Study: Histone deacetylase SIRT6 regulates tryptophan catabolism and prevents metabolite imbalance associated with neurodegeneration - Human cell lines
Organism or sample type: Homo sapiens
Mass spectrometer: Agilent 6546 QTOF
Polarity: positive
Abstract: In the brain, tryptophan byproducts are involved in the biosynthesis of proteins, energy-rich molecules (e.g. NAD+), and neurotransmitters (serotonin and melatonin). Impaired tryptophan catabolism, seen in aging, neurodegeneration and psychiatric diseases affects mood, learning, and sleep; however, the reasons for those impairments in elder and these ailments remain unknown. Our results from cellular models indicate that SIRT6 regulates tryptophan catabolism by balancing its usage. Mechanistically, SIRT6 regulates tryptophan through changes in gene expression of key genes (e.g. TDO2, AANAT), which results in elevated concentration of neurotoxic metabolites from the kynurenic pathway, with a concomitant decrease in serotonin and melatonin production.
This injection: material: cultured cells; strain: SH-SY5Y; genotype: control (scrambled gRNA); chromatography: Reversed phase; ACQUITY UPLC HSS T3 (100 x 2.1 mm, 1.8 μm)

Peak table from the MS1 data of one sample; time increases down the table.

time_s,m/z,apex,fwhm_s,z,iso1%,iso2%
78,337.969,4.9e4,8,-,-,-
78,309.974,4.7e4,8,-,-,-
78,129.979,4.7e4,9,-,-,-
78,72.081,4.3e4,16,-,-,-
78,171.005,4.1e4,9,-,-,-
78,268.947,3.8e4,8,-,-,-
78,338.969,3.6e4,8,-,-,-
78,143.997,3.3e4,9,-,-,-
78,263.146,3.2e4,16,-,-,-
78,339.967,2.5e4,8,-,-,-
78,311.972,2.4e4,8,1,35,-
78,234.181,2.3e4,14,-,-,-
78,214.917,2.3e4,8,-,-,-
78,83.536,2.2e4,8,-,-,-
78,118.996,2.1e4,8,-,-,-
78,269.012,2.0e4,8,-,-,-
78,242.999,1.7e4,8,-,-,-
78,280.979,1.7e4,8,-,-,-
78,183.963,1.5e4,8,-,-,-
78,132.022,1.4e4,6,-,-,-
79,51.057,1.1e5,5,-,-,-
79,130.086,7.0e4,5,-,-,-
79,133.097,6.6e4,5,-,-,-
79,353.946,5.9e4,8,1,36,32
79,423.954,4.4e4,8,1,46,48
79,312.920,3.1e4,8,-,-,-
79,310.975,2.4e4,8,-,-,-
79,382.928,2.4e4,8,-,-,-
79,398.905,2.0e4,8,-,-,-
79,270.945,1.9e4,8,-,-,-
79,269.949,1.5e4,8,-,-,-
79,384.926,1.5e4,8,-,-,-
79,369.922,1.5e4,8,-,-,-
81,152.947,1.1e5,5,-,-,-
81,140.068,9.0e4,8,-,-,-
81,193.973,5.6e4,5,-,-,-
81,215.087,4.2e4,5,-,-,-
81,136.969,3.4e4,4,-,-,-
81,160.181,3.3e4,14,-,-,-
81,364.929,1.8e4,8,-,-,-
82,476.906,1.2e5,4,1,20,16
82,544.893,1.0e5,4,1,27,-
82,612.880,9.7e4,4,1,23,19
82,566.887,9.6e4,6,-,-,-
82,220.934,9.6e4,5,-,-,-
82,634.875,9.4e4,6,-,-,-
82,169.094,9.1e4,8,-,-,-
82,680.868,8.2e4,4,-,-,-
82,132.003,8.2e4,8,-,-,-
82,702.862,7.6e4,6,1,20,-
82,748.855,7.5e4,4,-,-,-
82,288.921,7.4e4,5,-,-,-
82,770.850,5.8e4,6,-,-,-
82,816.842,5.0e4,4,-,-,-
82,838.837,4.8e4,6,-,-,-
82,65.013,4.7e4,6,-,-,-
82,178.058,4.5e4,8,-,-,-
82,279.229,4.2e4,8,-,-,-
82,884.829,4.1e4,4,-,-,-
82,424.895,4.0e4,4,-,-,-
82,600.282,3.8e4,8,1,28,-
82,111.089,3.6e4,6,-,-,-
82,906.823,2.9e4,6,-,-,-
82,492.882,2.8e4,4,-,-,-
82,307.260,2.6e4,8,-,-,-
82,628.857,2.3e4,4,-,-,-
82,560.869,2.2e4,4,-,-,-
82,696.844,2.1e4,4,-,-,-
82,463.025,1.9e4,4,-,-,-
82,926.820,1.9e4,5,-,-,-
82,395.038,1.8e4,6,-,-,-
82,994.806,1.7e4,5,-,-,-
82,722.858,1.6e4,5,-,-,-
83,406.948,9.2e4,5,-,-,-
83,474.935,8.4e4,4,-,-,-
83,496.917,7.7e4,4,-,-,-
83,564.904,6.6e4,4,-,-,-
83,632.891,5.8e4,4,-,-,-
83,168.147,4.9e4,8,-,-,-
83,106.950,4.1e4,8,-,-,-
83,810.001,4.0e4,5,-,-,-
83,572.903,3.7e4,4,-,-,-
83,684.854,3.7e4,5,-,-,-
83,594.884,3.5e4,5,-,-,-
83,662.871,3.3e4,5,-,-,-
83,384.966,3.2e4,5,-,-,-
83,858.833,2.4e4,5,-,-,-
83,365.275,1.9e4,6,-,-,-
83,218.186,1.6e4,16,-,-,-
83,571.919,1.5e4,5,-,-,-
83,888.816,1.4e4,5,-,-,-
84,300.895,1.2e5,5,-,-,-
84,899.977,1.1e5,5,1,25,-
84,696.015,9.9e4,5,1,21,-
84,368.882,9.9e4,5,-,-,-
84,742.019,9.3e4,5,-,-,-
84,967.964,8.5e4,5,-,-,-
84,563.464,3.1e4,5,-,-,-
84,685.899,3.1e4,5,-,-,-
84,752.841,2.5e4,5,-,-,-
84,753.884,2.3e4,5,-,-,-
84,821.872,2.0e4,5,-,-,-
84,894.911,1.6e4,5,-,-,-
86,242.925,7.6e4,6,-,-,-
86,200.040,4.9e4,8,-,-,-
86,259.064,4.5e4,6,-,-,-
86,327.051,4.1e4,6,-,-,-
86,158.972,4.1e4,10,-,-,-
86,124.037,3.7e4,8,-,-,-
86,197.101,3.6e4,8,-,-,-
86,174.938,2.8e4,5,-,-,-
86,219.083,2.7e4,6,-,-,-
86,164.929,2.6e4,5,-,-,-
86,310.912,2.1e4,5,-,-,-
86,378.900,2.0e4,5,-,-,-
86,268.027,1.4e4,6,-,-,-
87,169.058,9.0e4,5,-,-,-
87,354.894,4.4e4,4,-,-,-
87,143.031,2.1e4,6,-,-,-
87,145.037,2.0e4,8,-,-,-
87,113.021,1.9e4,6,-,-,-
87,365.105,1.7e4,4,-,-,-
88,140.903,1.0e5,4,-,-,-
88,324.808,4.6e4,4,-,-,-
88,96.922,4.5e4,5,-,-,-
88,382.766,3.8e4,4,-,-,-
88,322.810,3.8e4,4,-,-,-
88,440.725,2.8e4,4,-,-,-
88,384.763,2.2e4,4,-,-,-
88,142.900,1.7e4,5,-,-,-
88,98.919,1.7e4,4,-,-,-
94,146.165,1.1e5,4,-,-,-
96,158.165,7.4e4,8,-,-,-
96,206.894,6.4e4,15,-,-,-
96,215.223,4.6e4,4,-,-,-
96,208.890,4.1e4,15,-,-,-
96,266.849,4.0e4,4,-,-,-
96,264.852,3.6e4,5,-,-,-
96,324.808,3.1e4,5,-,-,-
96,216.922,2.7e4,4,-,-,-
96,382.766,2.6e4,5,-,-,-
96,440.724,2.6e4,4,-,-,-
96,322.810,2.5e4,5,-,-,-
96,245.233,2.3e4,4,-,-,-
96,380.769,2.0e4,4,-,-,-
96,442.721,1.8e4,4,-,-,-
96,326.805,1.6e4,4,-,-,-
96,384.763,1.6e4,4,-,-,-
96,500.680,1.6e4,4,-,-,-
96,498.683,1.5e4,4,-,-,-
96,616.597,1.4e4,4,-,-,-
98,219.026,1.1e5,15,1,7,-
98,122.071,7.6e4,6,-,-,-
98,488.654,6.5e4,10,-,-,-
98,383.115,6.1e4,6,-,-,-
98,606.568,5.4e4,9,-,-,-
98,428.699,5.3e4,10,-,-,-
98,780.444,5.0e4,10,-,-,-
98,784.438,4.7e4,10,-,-,-
98,608.565,4.6e4,9,-,-,-
98,798.415,3.1e4,10,-,-,-
98,399.143,2.8e4,6,-,-,-
98,786.435,2.7e4,10,-,-,-
98,664.527,2.7e4,9,-,-,-
98,494.842,2.7e4,9,-,-,-
98,306.957,2.6e4,13,-,-,-
98,610.562,2.5e4,9,-,-,-
98,494.645,2.0e4,10,-,-,-
98,492.845,1.9e4,9,-,-,-
98,221.988,1.9e4,11,-,-,-
98,662.530,1.8e4,8,-,-,-
98,566.581,1.8e4,9,-,-,-
98,956.316,1.8e4,9,-,-,-
98,562.587,1.7e4,9,-,-,-
98,794.421,1.6e4,9,-,-,-
98,802.409,1.6e4,9,-,-,-
98,144.048,1.6e4,6,-,-,-
98,366.912,1.6e4,11,-,-,-
98,134.019,1.6e4,11,-,-,-
98,668.718,1.6e4,6,-,-,-
98,958.314,1.6e4,9,-,-,-
98,670.714,1.5e4,10,-,-,-
98,364.915,1.5e4,10,-,-,-
98,279.946,1.5e4,10,-,-,-
98,960.310,1.4e4,8,-,-,-
98,898.358,1.4e4,6,-,-,-
99,154.058,1.0e5,9,-,-,-
99,191.040,9.3e4,15,1,11,-
99,434.690,6.3e4,10,-,-,-
99,782.441,5.7e4,10,-,-,-
99,318.969,5.5e4,9,-,-,-
99,548.610,5.2e4,9,-,-,-
99,261.011,5.2e4,9,-,-,-
99,376.731,4.8e4,10,-,-,-
99,550.607,4.4e4,9,-,-,-
99,546.613,4.2e4,9,-,-,-
99,164.029,4.1e4,11,-,-,-
99,248.998,4.0e4,13,-,-,-
99,320.966,3.9e4,9,-,-,-
99,604.571,3.8e4,9,-,-,-
